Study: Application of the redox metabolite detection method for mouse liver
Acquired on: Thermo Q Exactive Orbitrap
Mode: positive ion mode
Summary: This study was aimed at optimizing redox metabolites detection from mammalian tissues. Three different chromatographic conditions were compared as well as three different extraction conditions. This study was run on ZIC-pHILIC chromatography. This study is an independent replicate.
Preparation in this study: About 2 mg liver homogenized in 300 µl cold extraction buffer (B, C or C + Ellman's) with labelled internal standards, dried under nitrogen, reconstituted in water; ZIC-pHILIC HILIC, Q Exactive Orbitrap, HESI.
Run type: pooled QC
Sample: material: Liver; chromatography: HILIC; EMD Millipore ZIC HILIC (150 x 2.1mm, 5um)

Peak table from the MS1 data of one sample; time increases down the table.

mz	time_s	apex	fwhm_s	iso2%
112.095	1131	2.5e4	112	-
215.973	1132	2.7e4	115	-
98.984	1134	4.0e4	15	-
173.117	1134	2.4e4	89	-
340.915	1135	2.7e4	60	-
188.129	1135	2.4e4	42	-
366.869	1137	2.5e4	35	-
763.554	1138	2.6e4	11	-
166.086	1138	2.5e4	83	-
422.864	1141	3.9e4	57	-
211.169	1141	2.5e4	50	-
661.682	1143	3.3e4	20	-
196.967	1144	4.4e4	101	-
125.107	1144	2.8e4	259	-
296.926	1147	1.7e5	137	-
218.949	1147	1.5e5	62	-
139.018	1147	9.2e4	18	-
400.856	1149	4.4e4	56	-
300.897	1149	4.0e4	26	-
194.175	1149	3.1e4	210	-
215.164	1149	2.3e4	45	-
344.887	1149	2.3e4	12	-
362.898	1150	8.7e4	41	-
186.944	1152	9.3e4	66	-
284.920	1152	4.7e4	32	-
226.936	1153	6.3e4	35	-
708.944	1153	3.5e4	12	-
202.922	1155	2.4e5	116	-
322.879	1155	4.7e4	26	-
240.931	1155	3.9e4	23	-
280.911	1155	2.7e4	36	-
234.181	1155	2.7e4	75	-
388.851	1155	2.6e4	26	-
196.105	1155	2.3e4	24	-
308.885	1156	1.4e5	39	-
242.914	1156	9.7e4	27	-
708.872	1156	4.3e4	17	-
98.984	1156	3.4e4	23	-
140.107	1156	2.5e4	33	-
499.205	1156	2.3e4	38	-
140.972	1158	1.6e5	80	-
374.857	1158	9.8e4	51	-
139.050	1158	5.6e4	27	-
292.908	1158	5.4e4	44	-
226.904	1158	3.2e4	33	-
346.895	1158	2.7e4	29	-
186.912	1158	2.5e4	42	-
268.893	1159	9.8e4	45	-
454.842	1159	5.3e4	47	-
306.902	1159	3.4e4	29	-
398.872	1159	2.9e4	51	-
348.878	1159	2.9e4	36	-
180.964	1161	1.7e5	57	-
159.138	1161	2.3e4	74	-
414.850	1162	9.9e4	50	-
480.821	1162	3.4e4	51	-
128.958	1164	3.4e4	41	-
358.880	1164	3.2e4	21	-
412.867	1164	2.6e4	21	-
546.793	1165	7.4e4	50	-
128.948	1165	4.4e4	18	-
206.943	1165	4.3e4	59	-
549.803	1165	3.7e4	38	-
111.117	1165	2.4e4	18	-
685.202	1165	2.3e4	92	-
652.758	1168	6.0e4	48	-
825.754	1168	2.8e4	18	-
758.219	1168	2.6e4	87	-
484.895	1171	8.0e4	51	-
586.786	1171	5.6e4	48	-
185.154	1171	2.6e4	95	-
201.087	1171	2.3e4	47	-
352.900	1173	4.8e4	44	-
508.827	1173	2.6e4	14	-
793.764	1173	2.5e4	32	-
314.902	1174	1.9e5	41	-
212.033	1174	6.7e4	29	-
551.813	1174	6.0e4	32	-
594.801	1174	5.4e4	29	-
678.769	1174	4.7e4	18	-
519.838	1174	4.7e4	32	-
583.810	1174	4.6e4	29	-
275.913	1174	4.5e4	41	-
866.727	1174	4.4e4	21	-
667.792	1174	3.9e4	32	-
215.125	1174	3.5e4	44	-
178.123	1174	3.1e4	297	-
488.839	1174	3.0e4	11	-
478.837	1174	2.9e4	42	-
435.855	1174	2.5e4	24	-
342.886	1174	2.5e4	35	-
393.864	1174	2.4e4	11	-
261.131	1174	2.4e4	12	-
235.080	1174	2.3e4	15	-
128.949	1176	5.6e4	35	-
625.787	1176	5.5e4	32	-
612.837	1176	3.6e4	32	-
447.849	1176	3.5e4	41	-
645.809	1176	3.0e4	23	-
557.246	1177	5.4e4	33	-
656.802	1177	5.3e4	26	-
711.755	1177	4.9e4	29	-
636.793	1179	1.8e5	36	-
402.882	1179	1.7e5	42	-
530.829	1179	1.5e5	35	-
316.188	1179	1.3e5	56	-
782.774	1179	9.6e4	30	-
751.773	1179	5.0e4	24	-
524.836	1179	4.0e4	38	-
910.720	1179	3.2e4	18	-
954.680	1179	3.2e4	32	-
166.975	1179	3.2e4	38	-
603.819	1180	4.3e4	30	-
802.783	1180	3.4e4	24	-
602.784	1180	2.8e4	38	-
685.828	1180	2.4e4	14	-
234.077	1182	2.1e5	47	-
592.828	1182	1.3e5	35	-
286.928	1182	9.1e4	48	-
354.895	1182	9.1e4	41	-
584.799	1182	5.5e4	39	-
273.167	1182	4.3e4	56	-
855.764	1182	4.0e4	24	-
380.900	1182	3.4e4	38	-
690.761	1182	2.9e4	38	-
769.809	1182	2.8e4	21	-
774.743	1182	2.7e4	20	-
424.864	1183	2.0e5	39	-
358.892	1183	1.3e5	42	-
676.810	1183	1.0e5	33	-
764.738	1183	1.0e5	35	-
698.792	1183	9.9e4	35	-
738.811	1183	6.5e4	27	-
634.819	1183	5.1e4	26	-
729.792	1183	5.1e4	18	-
499.828	1183	5.0e4	36	-
312.907	1183	4.1e4	48	-
791.792	1183	3.6e4	27	-
276.914	1183	3.3e4	42	-
626.789	1183	3.0e4	17	-
318.900	1185	2.4e5	42	-
252.928	1185	1.4e5	44	-
541.819	1185	8.4e4	26	-
760.792	1185	6.4e4	30	-
550.837	1185	5.4e4	27	-
844.774	1185	5.2e4	15	-
487.841	1185	4.9e4	36	-
425.287	1185	4.9e4	32	-
707.810	1185	4.7e4	20	-
833.784	1185	4.5e4	21	-
822.792	1185	4.5e4	32	-
771.781	1185	4.3e4	20	-
813.775	1185	4.1e4	27	-
928.756	1185	4.0e4	32	-
590.807	1185	4.0e4	33	-
444.851	1185	4.0e4	42	-
548.865	1185	3.5e4	35	-
824.764	1185	3.3e4	24	-
864.783	1185	3.2e4	20	-
837.725	1185	2.6e4	26	-
795.738	1185	2.5e4	27	-
614.810	1187	1.6e5	33	-
720.775	1187	1.0e5	35	-
202.069	1187	1.0e5	27	-
570.847	1187	9.2e4	38	-
464.882	1187	6.2e4	38	-
665.819	1187	5.3e4	21	-
526.883	1187	4.4e4	39	-
217.104	1187	4.1e4	45	-
906.775	1187	4.0e4	32	-
875.774	1187	4.0e4	21	-
696.818	1187	4.0e4	29	-
157.083	1187	3.8e4	35	-
932.700	1187	3.3e4	36	-
488.837	1187	2.9e4	12	-
464.844	1187	2.4e4	42	-
152.071	1187	2.3e4	23	-
592.802	1188	1.9e5	35	-
296.918	1188	1.0e5	41	-
203.053	1188	9.3e4	12	-
826.738	1188	7.7e4	30	-
162.112	1188	5.4e4	18	-
678.775	1188	4.1e4	15	-
466.841	1188	3.9e4	39	-
815.747	1188	3.8e4	24	-
327.116	1188	3.3e4	14	-
604.794	1188	3.3e4	36	-
709.782	1188	2.8e4	35	-
539.846	1188	2.7e4	30	-
679.770	1188	2.7e4	9	-
236.922	1188	2.4e4	44	-
96.044	1188	2.4e4	50	-
658.774	1190	2.1e5	33	-
508.846	1190	1.4e5	36	-
420.867	1190	1.1e5	39	-
804.758	1190	8.4e4	33	-
698.765	1190	8.3e4	35	-
742.757	1190	7.3e4	35	-
531.816	1190	7.0e4	32	-
418.871	1190	5.3e4	42	-
